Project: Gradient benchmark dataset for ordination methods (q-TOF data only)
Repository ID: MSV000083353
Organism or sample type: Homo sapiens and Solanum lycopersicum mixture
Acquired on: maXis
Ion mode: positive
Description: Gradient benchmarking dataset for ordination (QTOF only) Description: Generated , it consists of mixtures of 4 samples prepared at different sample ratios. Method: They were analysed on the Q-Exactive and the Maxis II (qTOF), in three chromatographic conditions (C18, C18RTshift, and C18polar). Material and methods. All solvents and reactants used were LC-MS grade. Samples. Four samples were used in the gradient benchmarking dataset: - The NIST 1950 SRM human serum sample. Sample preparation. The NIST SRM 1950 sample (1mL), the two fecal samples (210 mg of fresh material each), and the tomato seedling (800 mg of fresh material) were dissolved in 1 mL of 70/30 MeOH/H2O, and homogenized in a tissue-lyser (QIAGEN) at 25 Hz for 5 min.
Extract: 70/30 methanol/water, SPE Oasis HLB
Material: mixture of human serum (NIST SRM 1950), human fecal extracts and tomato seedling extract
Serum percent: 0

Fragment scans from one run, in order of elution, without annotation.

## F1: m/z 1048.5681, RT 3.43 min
m/e, Height
97.0338, 7
128.1090, 5
136.0792, 8
155.0692, 8
181.0538, 8
227.0755, 5
229.1502, 5
243.1920, 5
622.0179, 5
904.6939, 5
1048.5714, 100

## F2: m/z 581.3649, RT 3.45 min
m/e, Height
105.0698, 5
114.0879, 5
126.0901, 6
129.1006, 4
144.0802, 5
147.1190, 8
152.1091, 6
161.1326, 5
180.0991, 9
213.1656, 4
236.1068, 5
255.2148, 8
256.2147, 4
285.0775, 4
331.2021, 48
332.2085, 14
439.2425, 4
456.2835, 100
457.2869, 33
560.3941, 10
578.3171, 6
578.4028, 62
579.3432, 7
579.4059, 39
581.3647, 65

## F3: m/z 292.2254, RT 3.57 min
m/e, Height
107.0711, 8
120.0819, 18
121.0883, 5
124.0705, 4
138.0914, 4
161.1186, 4
163.1350, 18
176.1437, 6
190.1573, 4
246.2215, 21
247.2220, 5
248.2357, 4
274.2172, 91
275.2207, 20
292.2281, 100

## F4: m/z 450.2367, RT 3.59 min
m/e, Height
128.0701, 6
310.1300, 6
325.1546, 100
326.1570, 19
430.3313, 52
431.3358, 21
450.2393, 5

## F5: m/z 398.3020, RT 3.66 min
m/e, Height
115.9605, 24
116.9655, 7
133.9706, 24
145.1014, 4
147.1116, 4
151.9811, 5
176.0799, 4
230.1238, 4
243.0848, 9
244.0943, 14
248.9139, 6
267.1212, 7
271.9369, 5
289.1229, 5
297.1115, 4
309.9736, 4
311.1490, 4
323.1760, 6
333.9471, 6
339.2194, 12
355.2181, 4
382.2400, 4
393.9715, 5
395.9644, 5
398.3055, 100

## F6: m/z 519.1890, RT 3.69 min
m/e, Height
107.0494, 3
135.0443, 3
150.0918, 2
179.0726, 2
197.1033, 2
203.1369, 2
208.8938, 2
213.1227, 2
248.1006, 3
294.1108, 2
311.2103, 2
354.1526, 3
355.1578, 3
367.1423, 15
368.1471, 5
381.1105, 2
398.3357, 4
400.1502, 8
401.1548, 4
413.1523, 3
416.1570, 2
473.1833, 27
474.1147, 2
474.1921, 12
519.1926, 100

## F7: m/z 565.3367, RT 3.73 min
m/e, Height
255.1499, 12
286.1648, 5
287.1705, 14
299.1738, 7
300.1825, 27
301.1808, 4
315.1700, 94
316.1757, 19
394.2128, 11
408.2335, 6
412.2566, 13
413.2630, 6
422.2438, 100
423.2505, 52
424.2507, 20
425.2598, 6
440.2562, 7
441.2641, 18
442.2649, 9
547.3252, 17
548.3270, 4
563.3463, 4

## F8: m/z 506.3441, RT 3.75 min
m/e, Height
99.0445, 8
125.0619, 17
136.0733, 7
147.1140, 16
151.0732, 32
159.1160, 15
161.1313, 46
165.0884, 12
176.9839, 8
253.1982, 8
255.2112, 37
256.2151, 13
273.2222, 100
274.2256, 30
305.2058, 8
322.1592, 7
381.2727, 8
399.2881, 47
400.2916, 17
410.2969, 7
411.2923, 8
417.3082, 10
428.3169, 11
429.3241, 8
446.3307, 15
470.3175, 14
488.3322, 11
489.3414, 8

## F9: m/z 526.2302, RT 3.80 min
m/e, Height
107.0485, 10
151.0422, 5
162.0762, 5
184.0673, 5
203.0743, 6
236.1147, 8
237.1115, 6
248.1187, 5
250.1221, 8
261.0979, 12
301.1241, 5
301.1541, 11
343.1909, 5
367.1420, 100
368.1494, 11
395.1394, 15
396.1447, 7
480.2260, 7
526.2368, 81

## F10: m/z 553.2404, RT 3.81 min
m/e, Height
123.0408, 5
137.1000, 6
149.1341, 5
177.0056, 6
181.0517, 8
194.1167, 6
211.1163, 5
235.0970, 6
269.1527, 6
287.0847, 6
329.0966, 5
340.0528, 5
363.0920, 5
431.2539, 5
452.2205, 8
493.2344, 7
494.2180, 7
509.2511, 5
511.2407, 9
512.2221, 6
551.2658, 6
553.2432, 100

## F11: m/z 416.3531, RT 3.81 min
m/e, Height
110.0708, 4
119.0834, 4
128.0698, 4
145.0988, 5
159.1173, 8
161.1301, 4
166.0343, 4
183.1051, 4
186.1218, 4
213.1097, 4
215.0233, 4
255.2207, 9
273.2211, 5
280.0859, 4
293.0897, 4
309.1234, 6
319.1956, 4
398.3425, 5
414.3353, 15
416.3507, 100

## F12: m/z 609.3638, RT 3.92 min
m/e, Height
166.0838, 8
180.1017, 44
181.1074, 4
245.0524, 6
287.1348, 5
301.1540, 7
303.1689, 13
359.1961, 63
360.1987, 9
484.2807, 100
485.2856, 36
486.2783, 4
609.3584, 35

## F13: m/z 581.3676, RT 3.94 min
m/e, Height
126.0878, 6
166.0868, 6
180.0990, 8
283.1403, 8
284.1497, 9
297.1623, 21
298.1698, 22
299.1755, 23
300.1772, 11
304.1273, 7
329.1774, 8
350.2193, 6
370.0428, 6
409.2352, 7
422.2415, 26
423.2477, 35
424.2600, 100
425.2634, 32
426.2683, 8
436.1769, 20
437.1720, 7
456.1855, 7
547.3329, 10
548.3477, 7
549.3400, 29
550.3472, 20
579.3479, 9
579.4053, 10

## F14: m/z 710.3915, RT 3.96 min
m/e, Height
81.0322, 4
121.0294, 4
131.0491, 4
168.1012, 4
180.0997, 5
181.0996, 4
187.0663, 4
205.0060, 4
205.0814, 4
253.1361, 4
293.1245, 6
294.1067, 4
294.1383, 7
332.1289, 4
361.1054, 4
435.1141, 6
459.2191, 9
460.2256, 11
471.1978, 4
502.1326, 4
524.2723, 5
584.3505, 6
585.3124, 47
586.3102, 18
708.2905, 4
708.3852, 8
708.4380, 10
710.3904, 100

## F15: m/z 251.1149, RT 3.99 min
m/e, Height
134.0452, 40
165.0235, 15
167.0257, 6
182.0490, 100
183.0509, 8
194.0496, 8

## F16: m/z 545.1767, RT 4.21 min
m/e, Height
123.0422, 9
133.0683, 10
147.0435, 10
237.1184, 11
239.1339, 11
252.1655, 12
255.1864, 72
256.1852, 12
257.0433, 21
269.0393, 22
270.0417, 8
283.1175, 9
296.1189, 8
299.1779, 29
300.1832, 35
374.1682, 7
377.1030, 50
378.1092, 10
389.1008, 100
390.1082, 14
424.2653, 8
425.2650, 9
509.1637, 68
510.1680, 20
511.1743, 10
527.1685, 47
543.3316, 9
545.1788, 35

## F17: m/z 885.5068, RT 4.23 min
m/e, Height
136.0738, 6
141.0591, 7
151.0074, 4
155.0719, 6
187.0713, 4
215.1426, 4
290.1612, 5
321.2068, 4
339.2246, 5
343.1690, 22
456.2429, 11
466.2271, 7
468.1529, 5
468.2531, 29
469.2596, 6
577.1315, 4
593.3328, 26
594.3464, 11
635.3275, 5
673.5751, 4
758.4418, 4
759.4159, 4
760.4359, 20
761.4335, 10
762.4269, 5
885.5138, 100

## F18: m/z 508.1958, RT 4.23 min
m/e, Height
107.0480, 8
119.0489, 6
121.0661, 8
133.0646, 55
135.0794, 6
137.0604, 7
139.0367, 8
143.0770, 7
153.0584, 14
155.0813, 5
165.0545, 100
166.0579, 10
180.0993, 6
187.1476, 8
188.0845, 9
191.0704, 6
204.0901, 7
232.0973, 7
269.1171, 6
285.1120, 66
286.1135, 16
287.1165, 6
303.1235, 26
331.9507, 6
348.1076, 9
438.1273, 6
464.2039, 6
506.3124, 6

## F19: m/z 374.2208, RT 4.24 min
m/e, Height
101.0542, 5
166.0860, 5
203.0006, 7
220.0952, 8
221.1072, 28
223.1132, 7
229.9182, 5
234.1121, 6
235.1244, 35
236.1281, 12
249.1394, 47
250.1450, 100
250.9643, 6
251.1518, 25
269.0594, 6
276.9909, 5
288.9846, 6
290.0836, 5
307.9554, 6
351.9559, 5
374.2263, 6

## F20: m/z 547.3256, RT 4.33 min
m/e, Height
98.0154, 5
113.0623, 6
137.0586, 5
166.0824, 4
215.0704, 5
227.0770, 5
243.1508, 6
255.1125, 5
255.1492, 94
255.1891, 38
256.1508, 11
256.1868, 14
271.1435, 11
281.0710, 5
299.1732, 21
300.1799, 53
301.1897, 4
350.1731, 4
362.2136, 7
379.2608, 4
422.2432, 100
423.2477, 31
424.2534, 14
425.2677, 9
493.9922, 4
545.3052, 5
545.3448, 9
547.3272, 22

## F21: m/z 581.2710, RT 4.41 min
m/e, Height
180.1089, 2
191.0918, 1
239.1534, 3
255.1465, 4
329.1847, 2
356.2104, 2
371.1629, 1
388.2103, 2
422.2390, 12
423.2418, 4
424.2591, 3
426.2710, 2
449.2138, 1
455.2799, 2
494.2628, 2
495.2798, 2
521.2626, 3
522.2545, 2
539.2646, 9
540.2670, 3
541.2664, 2
547.3293, 3
548.3282, 2
553.2796, 2
578.4058, 2
579.2563, 2
579.4099, 2
581.2735, 100

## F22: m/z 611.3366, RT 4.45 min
m/e, Height
108.0811, 5
148.0757, 5
150.0903, 30
166.0849, 32
168.1010, 100
169.1039, 10
173.0755, 5
180.1004, 8
181.1060, 8
194.0836, 6
203.0713, 4
233.1604, 7
234.1710, 5
245.0994, 5
245.1219, 4
267.1178, 5
273.1540, 4
275.1762, 49
276.1786, 9
277.1660, 5
293.1280, 4
293.1847, 59
294.1867, 15
303.1521, 5
315.0424, 7
466.2149, 10
467.1938, 5
545.3386, 5

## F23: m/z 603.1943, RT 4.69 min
m/e, Height
105.0688, 5
110.0627, 7
112.0749, 5
136.0765, 5
157.0986, 7
163.0372, 5
178.0874, 7
269.1042, 5
314.0425, 8
315.0471, 7
319.1921, 5
321.2069, 5
338.0896, 5
342.0979, 10
406.0400, 6
406.0920, 72
407.0922, 17
408.0991, 6
418.1245, 6
434.1200, 10
435.1313, 9
463.0935, 7
478.0498, 5
478.1165, 14
479.1211, 100
480.1266, 79
481.1294, 17
603.1990, 23

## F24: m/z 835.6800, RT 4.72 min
m/e, Height
155.0746, 5
400.3581, 100
401.3628, 38
412.3085, 4
430.3289, 10
543.2953, 10
592.3940, 5

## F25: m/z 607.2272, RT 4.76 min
m/e, Height
180.1013, 6
315.0504, 100
316.0509, 14
317.1524, 6
331.1718, 7
480.1319, 6
484.1992, 5
484.2522, 11
587.3162, 4

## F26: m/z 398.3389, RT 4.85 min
m/e, Height
98.0969, 1
398.3410, 100

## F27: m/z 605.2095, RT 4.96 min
m/e, Height
315.0497, 12
480.1281, 100
481.1316, 28
482.1324, 5
605.2126, 6

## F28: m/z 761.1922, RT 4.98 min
m/e, Height
116.0757, 6
126.0929, 6
137.0265, 13
143.8709, 6
155.0664, 15
168.0520, 5
184.0716, 9
192.0776, 6
205.1137, 6
370.2010, 7
443.2015, 8
478.2214, 5
622.0540, 6
624.1663, 100
625.0984, 7
625.1754, 41
626.1672, 60
627.1708, 30
628.1724, 19
759.4319, 5
761.1887, 29

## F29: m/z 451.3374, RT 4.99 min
m/e, Height
143.0854, 7
145.0987, 18
157.0980, 6
173.1399, 7
180.1065, 7
183.1074, 8
188.0812, 7
189.1642, 8
195.1164, 10
197.1330, 17
209.0769, 9
213.1593, 9
225.1620, 11
231.1784, 9
251.1782, 8
253.1968, 7
258.0314, 14
271.2062, 9
286.0278, 100
287.0274, 22
288.0203, 46
289.0219, 6
305.2291, 8
318.0528, 15
320.0482, 14
327.1268, 6
379.3037, 10
397.3127, 18

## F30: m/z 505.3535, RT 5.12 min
m/e, Height
241.1702, 12
255.1845, 88
256.1916, 100
257.1972, 21
380.2717, 17
381.2755, 23
382.2824, 7
505.3488, 11
